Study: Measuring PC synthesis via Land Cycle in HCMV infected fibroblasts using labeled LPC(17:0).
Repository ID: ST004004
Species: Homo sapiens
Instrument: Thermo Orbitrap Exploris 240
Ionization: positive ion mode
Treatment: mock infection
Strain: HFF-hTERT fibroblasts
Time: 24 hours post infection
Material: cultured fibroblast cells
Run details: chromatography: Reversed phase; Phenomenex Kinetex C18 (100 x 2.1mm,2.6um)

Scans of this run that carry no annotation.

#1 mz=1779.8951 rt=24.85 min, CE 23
dominant (> 50 %): 207.3829, 222.8564, 242.4165, 315.4229, 415.4138, 485.4285, 502.2411, 1325.7628, 1604.6630

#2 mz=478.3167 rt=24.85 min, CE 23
dominant (> 50 %): 167.8497, 167.9858, 180.8291, 261.9811

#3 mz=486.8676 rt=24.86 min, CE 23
dominant (> 50 %): 86.9986, 100.9279, 107.0456, 158.1386, 361.3115, 422.5122, 474.1486

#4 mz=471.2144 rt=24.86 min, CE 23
dominant (> 50 %): 471.2151
major (15–50 %): 50.2745, 60.2462, 60.3732, 88.0108, 91.6764, 114.6521, 127.4899

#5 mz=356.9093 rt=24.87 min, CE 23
dominant (> 50 %): 73.0468, 287.0077
major (15–50 %): 91.0572, 200.0182

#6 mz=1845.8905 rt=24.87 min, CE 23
dominant (> 50 %): 188.6508, 502.6340, 659.2976

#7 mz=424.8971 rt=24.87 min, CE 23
dominant (> 50 %): 59.0854, 64.8994, 77.0301, 85.8675, 116.9989, 123.0982, 138.8989, 200.0945, 200.8154

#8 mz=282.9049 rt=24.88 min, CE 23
dominant (> 50 %): 78.0449, 104.0886, 184.9686, 201.8602, 279.8896

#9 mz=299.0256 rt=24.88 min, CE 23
dominant (> 50 %): 59.0829, 69.9304, 102.0546, 112.9045, 150.0236, 206.1126, 225.1274

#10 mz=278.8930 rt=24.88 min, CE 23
dominant (> 50 %): 73.0615, 92.0643, 117.1504, 182.0447

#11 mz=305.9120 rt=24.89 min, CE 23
dominant (> 50 %): 146.0831, 176.2041, 236.2310, 236.8975, 245.1448

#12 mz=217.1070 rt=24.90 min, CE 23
dominant (> 50 %): 217.1065
major (15–50 %): 79.0133, 120.1551, 155.0701
